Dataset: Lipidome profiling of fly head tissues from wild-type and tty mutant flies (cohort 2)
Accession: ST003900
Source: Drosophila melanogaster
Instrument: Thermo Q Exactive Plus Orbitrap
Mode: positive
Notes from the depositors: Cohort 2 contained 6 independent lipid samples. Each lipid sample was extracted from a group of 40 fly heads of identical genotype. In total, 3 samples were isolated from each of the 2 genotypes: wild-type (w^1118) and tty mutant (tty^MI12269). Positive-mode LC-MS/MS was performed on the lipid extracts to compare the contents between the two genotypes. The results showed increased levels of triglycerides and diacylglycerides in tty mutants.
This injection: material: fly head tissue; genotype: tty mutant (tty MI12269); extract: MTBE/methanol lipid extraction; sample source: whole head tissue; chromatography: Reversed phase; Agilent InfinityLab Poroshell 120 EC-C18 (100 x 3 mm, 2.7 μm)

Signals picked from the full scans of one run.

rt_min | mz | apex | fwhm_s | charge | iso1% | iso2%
13.68 | 1071.876 | 1.9e5 | 5 | - | - | -
13.68 | 710.592 | 1.7e5 | 6 | - | - | -
13.68 | 602.507 | 1.5e5 | 7 | - | - | -
13.68 | 772.076 | 1.5e5 | 6 | - | - | -
13.68 | 730.609 | 1.5e5 | 9 | - | - | -
13.68 | 568.530 | 1.4e5 | 7 | - | - | -
13.68 | 1097.891 | 1.4e5 | 6 | - | - | -
13.68 | 847.688 | 1.3e5 | 8 | - | - | -
13.69 | 737.556 | 1.5e5 | 9 | - | - | -
13.70 | 463.375 | 2.8e5 | 11 | - | - | -
13.70 | 601.422 | 2.1e5 | 8 | - | - | -
13.71 | 551.407 | 1.3e6 | 9 | 1 | 32 | -
13.71 | 458.420 | 1.1e6 | 10 | - | - | -
13.71 | 497.447 | 1.1e6 | 10 | - | - | -
13.71 | 533.486 | 3.9e5 | 10 | - | - | -
13.71 | 559.512 | 3.5e5 | 8 | 1 | 24 | -
13.71 | 578.508 | 3.2e5 | 7 | - | - | -
13.71 | 694.528 | 2.3e5 | 11 | - | - | -
13.71 | 717.580 | 2.2e5 | 6 | - | - | -
13.71 | 864.569 | 1.9e5 | 9 | - | - | -
13.71 | 760.300 | 1.7e5 | 13 | - | - | -
13.71 | 747.616 | 1.5e5 | 10 | - | - | -
13.71 | 533.884 | 1.4e5 | 11 | - | - | -
13.71 | 594.944 | 1.4e5 | 7 | - | - | -
13.72 | 577.504 | 4.9e5 | 2 | - | - | -
13.72 | 548.436 | 3.8e5 | 17 | - | - | -
13.72 | 548.526 | 2.5e5 | 2 | - | - | -
13.72 | 680.378 | 2.2e5 | 10 | - | - | -
13.73 | 544.457 | 4.9e5 | 12 | - | - | -
13.73 | 515.457 | 1.8e5 | 7 | - | - | -
13.74 | 520.508 | 1.2e6 | 12 | 1 | 38 | -
13.74 | 573.448 | 1.1e6 | 10 | 1 | 43 | 13
13.74 | 812.272 | 9.4e5 | 10 | - | - | -
13.74 | 834.374 | 9.2e5 | 9 | 1 | 38 | -
13.74 | 577.519 | 7.6e5 | 10 | 1 | 42 | -
13.74 | 764.596 | 3.5e5 | 12 | - | - | -
13.74 | 562.508 | 2.4e5 | 3 | - | - | -
13.74 | 549.412 | 2.2e5 | 6 | - | - | -
13.74 | 337.346 | 2.1e5 | 6 | - | - | -
13.74 | 617.435 | 2.0e5 | 6 | - | - | -
13.74 | 606.690 | 2.0e5 | 9 | - | - | -
13.74 | 498.450 | 1.9e5 | 9 | - | - | -
13.74 | 308.279 | 1.6e5 | 7 | - | - | -
13.74 | 748.584 | 1.3e6 | 15 | - | - | -
13.74 | 701.558 | 7.3e5 | 12 | - | - | -
13.74 | 805.642 | 6.8e5 | 10 | 1 | 45 | -
13.74 | 819.374 | 6.3e5 | 10 | 1 | 39 | -
13.74 | 704.549 | 5.9e5 | 9 | - | - | -
13.74 | 714.542 | 5.8e5 | 8 | - | - | -
13.74 | 724.524 | 4.6e5 | 8 | - | - | -
13.74 | 635.464 | 3.1e5 | 10 | 1 | 53 | -
13.74 | 613.181 | 2.8e5 | 9 | - | - | -
13.74 | 625.624 | 2.5e5 | 10 | - | - | -
13.74 | 548.516 | 2.4e5 | 4 | - | - | -
13.74 | 532.508 | 2.2e5 | 6 | - | - | -
13.74 | 612.555 | 1.8e5 | 11 | - | - | -
13.74 | 729.524 | 1.7e5 | 9 | - | - | -
13.74 | 445.367 | 1.6e5 | 13 | - | - | -
13.74 | 563.522 | 1.5e5 | 4 | - | - | -
13.75 | 693.581 | 4.3e5 | 8 | - | - | -
13.75 | 614.571 | 2.7e5 | 8 | - | - | -
13.76 | 564.458 | 2.8e5 | 10 | - | - | -
13.76 | 763.505 | 2.3e5 | 12 | - | - | -
13.76 | 641.590 | 2.1e5 | 11 | - | - | -
13.76 | 1085.892 | 1.8e5 | 8 | 1 | 66 | -
13.76 | 803.562 | 1.8e5 | 5 | - | - | -
13.76 | 1076.901 | 1.5e5 | 6 | - | - | -
13.76 | 441.393 | 1.4e5 | 8 | - | - | -
13.77 | 1074.895 | 1.4e6 | 8 | - | - | -
13.77 | 611.464 | 1.2e6 | 10 | - | - | -
13.77 | 578.425 | 7.9e5 | 10 | - | - | -
13.77 | 561.504 | 6.1e5 | 9 | - | - | -
13.77 | 1098.960 | 3.3e5 | 7 | 1 | 82 | -
13.77 | 798.604 | 3.1e5 | 7 | - | - | -
13.77 | 756.493 | 2.9e5 | 10 | - | - | -
13.77 | 570.499 | 2.3e5 | 10 | - | - | -
13.77 | 577.491 | 2.2e5 | 4 | - | - | -
13.77 | 579.420 | 2.1e5 | 7 | - | - | -
13.77 | 1111.907 | 1.5e5 | 8 | - | - | -
13.77 | 676.284 | 1.5e5 | 8 | - | - | -
13.78 | 612.180 | 7.6e5 | 12 | - | - | -
13.78 | 715.547 | 2.5e5 | 12 | - | - | -
13.79 | 722.549 | 3.0e5 | 9 | - | - | -
13.79 | 603.510 | 2.2e5 | 6 | - | - | -
13.79 | 600.500 | 1.5e5 | 4 | - | - | -
13.80 | 626.571 | 9.9e5 | 13 | 1 | 52 | -
13.80 | 749.587 | 6.4e5 | 15 | - | - | -
13.80 | 819.657 | 6.1e5 | 9 | 1 | 50 | -
13.80 | 777.326 | 5.1e5 | 10 | - | - | -
13.80 | 690.262 | 5.1e5 | 9 | - | - | -
13.80 | 1075.898 | 5.0e5 | 9 | - | - | -
13.80 | 578.496 | 2.1e5 | 10 | - | - | -
13.80 | 551.466 | 1.6e5 | 12 | - | - | -
13.81 | 523.463 | 9.9e5 | 10 | - | - | -
13.81 | 1101.914 | 6.2e5 | 8 | 1 | 31 | -
13.81 | 697.365 | 5.8e5 | 9 | 1 | 38 | -
13.81 | 612.467 | 5.4e5 | 10 | - | - | -
13.81 | 643.451 | 3.7e5 | 6 | 1 | 35 | -
13.81 | 813.275 | 3.4e5 | 10 | - | - | -
13.81 | 725.556 | 3.0e5 | 3 | - | - | -
13.81 | 562.518 | 2.6e5 | 10 | - | - | -
13.81 | 707.541 | 2.5e5 | 10 | - | - | -
13.81 | 550.452 | 2.4e5 | 14 | - | - | -
13.81 | 725.528 | 1.9e5 | 8 | - | - | -
13.81 | 541.473 | 1.8e5 | 10 | - | - | -
13.81 | 441.297 | 1.4e5 | 11 | - | - | -
13.82 | 585.528 | 6.8e5 | 8 | 1 | 18 | -
13.82 | 533.456 | 3.5e5 | 6 | - | - | -
13.82 | 550.217 | 1.9e5 | 11 | - | - | -
13.82 | 757.496 | 1.5e5 | 7 | - | - | -
13.83 | 540.470 | 1.1e6 | 10 | - | - | -
13.83 | 845.673 | 7.0e5 | 12 | - | - | -
13.83 | 706.538 | 5.4e5 | 10 | - | - | -
13.83 | 832.661 | 3.9e5 | 9 | - | - | -
13.83 | 640.587 | 3.5e5 | 12 | - | - | -
13.83 | 796.581 | 3.0e5 | 19 | - | - | -
13.83 | 460.363 | 1.5e5 | 6 | - | - | -
13.84 | 549.449 | 8.3e5 | 11 | - | - | -
13.84 | 570.472 | 5.4e5 | 7 | 1 | 39 | -
13.84 | 540.535 | 3.2e5 | 10 | 1 | 50 | -
13.84 | 580.566 | 1.9e5 | 15 | - | - | -
13.84 | 1088.910 | 1.8e5 | 6 | - | - | -
13.84 | 755.538 | 1.7e5 | 15 | - | - | -
13.84 | 642.478 | 1.5e5 | 19 | - | - | -
13.84 | 510.399 | 1.4e5 | 16 | - | - | -
13.84 | 397.382 | 1.4e5 | 7 | - | - | -
13.85 | 527.467 | 1.8e5 | 12 | - | - | -
13.86 | 782.508 | 3.1e5 | 14 | - | - | -
13.87 | 603.519 | 3.3e5 | 5 | 1 | 51 | -
13.87 | 705.580 | 2.4e5 | 8 | - | - | -
13.87 | 800.615 | 2.3e5 | 21 | - | - | -
13.87 | 549.406 | 1.8e5 | 8 | - | - | -
13.87 | 567.489 | 1.7e5 | 7 | - | - | -
13.87 | 565.482 | 1.4e6 | 12 | - | - | -
13.87 | 810.587 | 7.6e5 | 14 | 1 | 23 | -
13.87 | 831.658 | 6.6e5 | 12 | - | - | -
13.87 | 1127.930 | 5.4e5 | 9 | 1 | 43 | -
13.87 | 611.544 | 4.8e5 | 11 | - | - | -
13.87 | 599.464 | 3.8e5 | 9 | 1 | 54 | -
13.87 | 546.500 | 3.0e5 | 6 | - | - | -
13.87 | 776.605 | 2.4e5 | 9 | - | - | -
13.87 | 666.602 | 2.2e5 | 15 | - | - | -
13.87 | 604.537 | 2.2e5 | 12 | - | - | -
13.87 | 537.535 | 1.9e5 | 11 | - | - | -
13.88 | 509.456 | 1.0e6 | 12 | 1 | 35 | -
13.88 | 652.587 | 8.2e5 | 13 | 1 | 50 | -
13.88 | 604.524 | 2.9e5 | 5 | - | - | -
13.88 | 564.534 | 2.6e5 | 13 | - | - | -
13.88 | 569.381 | 2.6e5 | 9 | - | - | -
13.88 | 615.498 | 2.2e5 | 10 | - | - | -
13.88 | 577.485 | 1.9e5 | 7 | - | - | -
13.88 | 634.503 | 1.7e5 | 13 | - | - | -
13.89 | 603.503 | 1.5e5 | 5 | - | - | -
13.89 | 553.538 | 1.5e5 | 12 | - | - | -
13.90 | 638.483 | 1.1e6 | 13 | - | - | -
13.90 | 594.508 | 9.8e5 | 13 | - | - | -
13.90 | 775.603 | 9.6e5 | 16 | - | - | -
13.90 | 566.486 | 5.0e5 | 12 | - | - | -
13.90 | 548.402 | 5.0e5 | 11 | - | - | -
13.90 | 549.479 | 5.0e5 | 11 | - | - | -
13.90 | 788.517 | 3.7e5 | 11 | 1 | 47 | -
13.90 | 771.608 | 3.2e5 | 12 | - | - | -
13.90 | 737.557 | 1.9e5 | 13 | - | - | -
13.90 | 588.542 | 1.9e5 | 9 | - | - | -
13.90 | 593.488 | 1.7e5 | 11 | - | - | -
13.90 | 588.522 | 1.7e5 | 4 | - | - | -
13.90 | 669.467 | 1.7e5 | 12 | - | - | -
13.91 | 610.540 | 1.2e6 | 8 | - | - | -
13.91 | 768.540 | 1.0e6 | 15 | 1 | 24 | -
13.91 | 1152.942 | 9.0e5 | 11 | - | - | -
13.91 | 604.441 | 7.3e5 | 10 | - | - | -
13.91 | 830.682 | 5.4e5 | 12 | 1 | 32 | -
13.91 | 603.534 | 5.1e5 | 10 | - | - | -
13.91 | 748.565 | 4.3e5 | 9 | - | - | -
13.91 | 1113.924 | 4.3e5 | 5 | - | - | -
13.91 | 846.677 | 3.6e5 | 12 | - | - | -
13.91 | 596.488 | 3.2e5 | 3 | - | - | -
13.91 | 429.372 | 2.7e5 | 25 | - | - | -
13.91 | 577.505 | 2.5e5 | 5 | - | - | -
13.91 | 824.555 | 2.4e5 | 15 | - | - | -
13.92 | 399.177 | 1.6e5 | 52 | - | - | -
13.92 | 667.606 | 1.5e5 | 5 | - | - | -
13.92 | 1124.975 | 1.4e5 | 6 | - | - | -
13.93 | 653.453 | 2.5e5 | 11 | 1 | 65 | -
13.94 | 812.615 | 3.1e5 | 12 | 1 | 55 | -
13.94 | 442.461 | 1.6e5 | 7 | - | - | -
13.94 | 702.603 | 1.4e5 | 9 | - | - | -
13.94 | 829.678 | 1.1e6 | 11 | - | - | -
13.94 | 815.663 | 1.0e6 | 12 | - | - | -
13.94 | 770.604 | 7.4e5 | 12 | - | - | -
13.94 | 536.475 | 4.6e5 | 11 | - | - | -
13.94 | 552.535 | 4.1e5 | 11 | - | - | -
13.94 | 1153.947 | 3.9e5 | 12 | 1 | 30 | -
13.94 | 639.486 | 3.9e5 | 8 | - | - | -
13.94 | 595.512 | 3.7e5 | 14 | - | - | -
13.94 | 1140.942 | 3.2e5 | 7 | - | - | -
13.94 | 753.548 | 3.1e5 | 7 | - | - | -
13.94 | 717.562 | 2.9e5 | 6 | - | - | -
13.94 | 587.516 | 2.7e5 | 6 | - | - | -
13.94 | 590.473 | 2.5e5 | 13 | - | - | -
